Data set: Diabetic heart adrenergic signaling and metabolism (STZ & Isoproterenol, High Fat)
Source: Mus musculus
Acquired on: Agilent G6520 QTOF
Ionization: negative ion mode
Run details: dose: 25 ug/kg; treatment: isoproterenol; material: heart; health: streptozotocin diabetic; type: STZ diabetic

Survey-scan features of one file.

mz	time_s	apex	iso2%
447.260	866	9.1e2	-
509.073	866	8.8e2	-
722.029	867	1.7e3	-
651.927	867	1.1e3	-
662.089	868	3.7e3	-
358.793	868	8.4e2	-
294.818	869	9.9e2	-
222.882	870	9.8e2	-
276.848	875	1.5e3	-
248.971	875	8.9e2	-
442.125	875	8.5e2	-
154.940	876	3.0e3	-
253.040	876	8.3e2	-
238.860	877	1.1e3	-
249.024	878	9.6e2	-
114.975	880	8.3e2	-
116.960	881	1.5e3	-
210.994	886	1.4e3	-
132.934	887	1.6e3	-
461.261	887	9.8e2	-
180.947	888	8.0e2	-
258.915	891	1.2e3	-
868.542	891	9.0e2	-
249.028	892	9.7e2	-
472.237	892	8.8e2	-
248.966	893	8.9e2	-
461.267	894	9.3e2	-
116.958	895	1.6e3	-
443.124	896	1.1e3	-
488.267	898	7.8e2	-
245.080	900	2.4e3	-
399.026	900	1.1e3	-
238.860	900	8.3e2	-
449.276	900	8.0e2	-
399.021	901	9.4e2	-
146.039	902	1.0e3	-
325.021	903	1.4e3	-
276.983	906	2.5e3	-
261.010	907	1.2e3	-
282.245	907	1.1e3	-
834.510	909	1.1e3	-
249.030	909	1.0e3	-
894.567	910	9.7e2	-
258.030	913	9.9e2	-
198.949	915	1.1e3	-
249.025	917	8.0e2	-
280.230	918	1.7e3	-
472.238	920	8.8e2	-
327.058	921	1.3e3	-
272.052	922	1.0e3	-
311.089	923	9.3e2	-
482.998	925	2.1e3	-
467.024	925	1.6e3	-
141.012	925	9.2e2	-
388.120	926	1.2e3	-
345.081	927	1.3e3	-
116.958	927	1.3e3	-
425.065	927	1.0e3	-
215.026	928	9.2e2	-
176.042	928	8.8e2	-
247.036	931	2.0e3	-
443.122	931	8.7e2	-
156.931	932	9.5e2	-
122.964	934	1.5e3	-
233.918	934	8.8e2	-
174.951	935	1.0e3	-
503.265	935	8.4e2	-
210.924	937	1.1e3	-
274.046	938	1.3e3	-
198.948	938	1.2e3	-
194.906	939	9.3e2	-
489.266	940	1.4e3	-
366.005	940	1.1e3	-
329.061	940	9.6e2	-
447.262	941	1.1e3	-
325.015	942	1.8e3	-
515.273	942	9.5e2	-
381.979	942	8.5e2	-
327.015	942	8.5e2	-
503.263	943	1.0e3	-
346.023	943	9.8e2	-
95.959	943	8.8e2	-
401.979	943	8.1e2	-
339.025	943	8.0e2	-
407.270	944	1.5e3	-
470.245	944	1.4e3	-
513.284	944	9.2e2	-
288.063	944	8.8e2	-
272.082	945	4.1e3	-
182.054	945	2.9e3	-
288.058	945	9.5e2	-
244.052	945	9.5e2	-
96.967	946	2.2e3	-
242.073	946	1.9e3	-
207.064	946	1.6e3	-
143.042	946	1.3e3	-
116.957	946	1.2e3	-
145.057	946	1.0e3	-
78.957	948	1.3e3	-
488.268	948	8.4e2	-
218.029	948	8.0e2	-
156.938	948	8.0e2	-
122.974	949	1.9e3	-
274.046	950	1.4e3	-
249.030	950	1.2e3	-
134.893	951	1.0e3	-
327.012	951	7.9e2	-
461.268	952	1.2e3	-
198.946	952	1.0e3	-
255.068	953	1.4e3	-
501.253	953	8.7e2	-
487.271	954	2.4e3	-
258.914	955	1.6e3	-
280.228	957	1.3e3	-
249.026	957	8.3e2	-
329.067	957	8.1e2	-
174.952	957	7.8e2	-
198.949	959	1.2e3	-
141.011	960	9.0e2	-
248.966	961	8.1e2	-
274.046	962	1.3e3	-
132.932	964	9.5e2	-
256.231	964	8.4e2	-
463.255	966	8.3e2	-
714.149	967	1.9e3	-
215.025	967	8.6e2	-
503.258	967	8.2e2	-
194.905	969	1.3e3	-
249.030	969	9.7e2	-
938.982	970	1.1e3	-
116.955	971	1.3e3	-
198.948	971	1.3e3	-
258.912	972	1.4e3	-
434.283	973	8.2e2	-
327.015	974	9.8e2	-
174.054	974	8.6e2	-
214.908	977	1.1e3	-
197.964	978	1.0e3	-
78.957	979	2.4e3	-
416.260	979	8.0e2	-
194.902	980	1.4e3	-
116.954	980	1.3e3	-
161.989	981	1.0e3	-
249.030	981	9.8e2	-
283.257	982	2.4e3	-
327.018	984	8.4e2	-
220.881	985	1.6e3	-
174.952	985	1.0e3	-
444.233	985	7.8e2	-
134.890	988	1.2e3	-
501.255	988	7.9e2	-
325.017	989	1.9e3	-
959.955	989	1.1e3	-
513.283	989	9.2e2	-
470.242	990	8.1e2	-
282.246	993	9.2e2	-
983.977	995	2.1e3	-
280.230	996	1.5e3	-
248.967	998	8.2e2	-
256.229	999	1.3e3	-
196.899	999	1.1e3	-
488.267	1000	8.8e2	-
714.149	1001	2.6e3	-
328.049	1001	1.2e3	-
308.069	1001	9.5e2	-
441.120	1002	1.1e3	-
249.028	1002	1.0e3	-
470.247	1004	9.2e2	-
441.124	1006	9.7e2	-
196.901	1006	8.8e2	-
249.027	1010	8.9e2	-
198.947	1011	1.2e3	-
214.908	1011	1.1e3	-
194.904	1013	1.4e3	-
287.903	1014	9.7e2	-
488.276	1014	8.3e2	-
116.957	1018	1.2e3	-
347.080	1020	8.3e2	-
463.261	1024	9.5e2	-
220.884	1026	9.1e2	-
433.286	1027	3.1e3	-
214.912	1028	1.2e3	-
938.986	1029	9.1e2	-
174.950	1031	1.1e3	-
194.904	1034	1.4e3	-
581.355	1034	8.1e2	-
339.025	1035	9.0e2	-
116.957	1038	1.2e3	-
220.881	1039	8.7e2	-
268.896	1041	1.1e3	-
463.264	1044	9.8e2	-
282.245	1046	9.8e2	-
447.265	1048	1.1e3	-
345.080	1049	1.0e3	-
435.273	1050	9.0e2	-
327.014	1051	9.0e2	-
156.940	1052	1.3e3	-
282.243	1053	9.1e2	-
959.954	1055	1.2e3	-
194.903	1056	1.5e3	-
173.953	1056	1.3e3	-
174.952	1058	1.2e3	-
325.016	1061	1.4e3	-
257.920	1062	8.1e2	-
487.272	1063	2.2e3	-
229.080	1063	7.9e2	-
156.940	1073	1.1e3	-
173.952	1075	1.5e3	-
463.256	1075	9.1e2	-
122.965	1080	1.6e3	-
274.048	1080	7.9e2	-
176.039	1083	9.3e2	-
581.358	1083	8.4e2	-
828.973	1085	1.6e3	-
447.264	1085	1.1e3	-
229.077	1086	2.4e3	-
116.953	1086	1.2e3	-
488.265	1086	8.1e2	-
217.081	1087	9.9e2	-
194.905	1088	1.9e3	-
449.280	1088	1.3e3	-
461.263	1089	1.9e3	-
239.028	1090	1.2e3	-
156.939	1090	1.1e3	-
239.025	1091	1.1e3	-
312.900	1091	7.9e2	-
287.905	1092	1.7e3	-
282.246	1092	1.0e3	-
262.998	1092	8.8e2	-
268.894	1093	1.5e3	-
489.267	1093	1.3e3	-
427.069	1094	1.2e3	-
463.259	1095	9.7e2	-
134.890	1095	9.0e2	-
434.287	1096	1.1e3	-
447.051	1097	1.6e3	-
245.107	1097	1.2e3	-
289.902	1097	7.8e2	-
325.016	1098	1.4e3	-
274.874	1099	9.5e2	-
352.073	1101	1.8e3	-
253.043	1102	3.1e3	-
234.917	1103	3.7e3	-
174.951	1103	1.1e3	-
231.090	1103	8.6e2	-
214.909	1104	2.0e3	-
281.038	1104	1.5e3	-
310.894	1105	1.9e3	-
463.264	1105	1.0e3	-
177.029	1106	1.2e3	-
257.917	1106	9.5e2	-
340.050	1108	1.1e3	-
155.942	1108	9.2e2	-
307.071	1109	8.8e2	-
176.043	1109	7.9e2	-
311.045	1110	7.9e2	-
581.352	1111	8.9e2	-
294.882	1111	8.3e2	-
435.272	1112	9.6e2	-
210.925	1113	3.0e3	-
489.269	1113	1.2e3	-
116.953	1114	1.2e3	-
134.889	1114	9.2e2	-
364.881	1115	1.7e3	-
196.899	1116	1.5e3	-
174.953	1116	1.2e3	-
257.919	1116	1.1e3	-
959.953	1116	9.4e2	-
345.095	1117	1.0e3	-
377.127	1118	1.7e3	-
293.884	1118	8.4e2	-
312.897	1118	8.3e2	-
408.268	1118	8.3e2	-
292.884	1119	3.2e3	-
366.878	1119	9.5e2	-
407.271	1120	2.8e3	-
581.357	1121	1.1e3	-
156.940	1121	1.0e3	-
309.094	1122	1.4e3	-
390.243	1122	1.0e3	-
231.060	1123	2.6e3	-
261.066	1123	1.9e3	-
145.056	1123	1.1e3	-
71.012	1125	2.7e3	-
205.065	1125	1.2e3	-
201.068	1125	8.7e2	-
133.007	1126	8.3e2	-
203.064	1127	8.6e2	-
116.956	1128	1.1e3	-
435.270	1128	8.5e2	-
112.045	1129	1.3e3	-
247.038	1129	9.4e2	-
88.038	1131	2.1e3	-
114.016	1131	1.9e3	-
176.040	1131	1.2e3	-
156.026	1131	1.2e3	-
463.258	1132	1.1e3	-
282.246	1132	1.1e3	-
408.272	1132	9.0e2	-
336.890	1133	1.5e3	-
628.041	1134	3.8e3	-
644.014	1134	1.6e3	-
194.899	1134	1.2e3	-
325.012	1134	8.8e2	-
161.041	1135	2.8e3	-
174.952	1135	1.2e3	-
200.052	1136	9.5e2	-
503.266	1136	8.6e2	-
250.997	1137	2.6e3	-
328.972	1137	2.5e3	-
82.064	1137	1.5e3	-
177.034	1137	1.5e3	-
145.048	1137	1.4e3	-
126.051	1137	8.9e2	-
85.027	1137	8.7e2	-
103.037	1138	2.5e3	-
399.089	1139	2.1e3	-
303.045	1139	1.3e3	-
536.052	1139	1.3e3	-
159.062	1139	9.3e2	-
282.242	1139	7.9e2	-
173.076	1140	2.2e3	-
131.029	1140	9.8e2	-
408.268	1140	8.3e2	-
248.969	1140	7.8e2	-
117.014	1141	3.0e3	-
238.982	1141	1.0e3	-
136.980	1143	2.1e3	-
157.006	1143	1.5e3	-
116.953	1143	8.7e2	-
608.080	1143	8.3e2	-
235.985	1144	4.1e3	-
154.990	1144	3.8e3	-
638.052	1144	3.0e3	15
572.066	1144	1.9e3	-
300.042	1144	1.8e3	-
138.983	1144	1.5e3	-
348.018	1144	1.4e3	-
704.068	1144	1.3e3	-
72.992	1144	1.3e3	-
282.246	1144	9.2e2	-
465.045	1144	9.0e2	-
756.092	1144	8.1e2	-
159.006	1145	3.9e3	-
74.022	1145	1.2e3	-
112.049	1145	8.4e2	-
313.961	1146	2.8e3	-
278.030	1146	2.5e3	-
174.966	1146	1.8e3	-
309.985	1146	1.4e3	-
158.009	1146	9.5e2	-
176.970	1146	8.2e2	-
392.934	1147	2.2e3	18
316.957	1147	1.3e3	-
313.004	1147	1.2e3	-
587.016	1147	1.0e3	-
170.965	1148	1.7e3	-
190.967	1148	9.5e2	-
542.056	1148	8.6e2	-
72.015	1149	9.1e2	-
463.258	1152	9.4e2	-
117.004	1152	9.2e2	-
197.953	1153	7.8e2	-
275.214	1154	8.0e2	-
489.267	1155	9.1e2	-
395.078	1158	2.0e3	-
598.022	1158	8.9e2	-
275.211	1158	8.2e2	-
256.227	1158	8.0e2	-
156.940	1159	1.1e3	-
408.269	1159	7.8e2	-
288.903	1160	2.6e3	-
582.048	1160	2.2e3	-
310.893	1160	1.1e3	-
693.957	1160	9.5e2	-
338.058	1161	2.6e3	-
271.053	1162	3.5e3	-
261.031	1162	1.8e3	-
146.041	1162	9.7e2	-
434.287	1163	9.2e2	-
286.959	1164	2.4e3	-
282.244	1164	9.0e2	-
686.126	1164	8.9e2	-
481.000	1164	8.9e2	-
312.899	1164	8.1e2	-
306.982	1165	3.7e3	-
462.933	1165	2.9e3	-
444.926	1165	1.6e3	-
618.072	1165	8.1e2	-
332.974	1165	7.9e2	-
392.940	1166	1.4e3	-
1035.988	1166	1.3e3	-
348.936	1166	1.0e3	-
422.996	1167	1.7e3	-
392.063	1167	1.0e3	-
274.974	1167	8.8e2	-
78.957	1168	3.5e3	-
300.041	1168	2.9e3	-
230.956	1168	1.4e3	-
371.004	1168	8.9e2	-
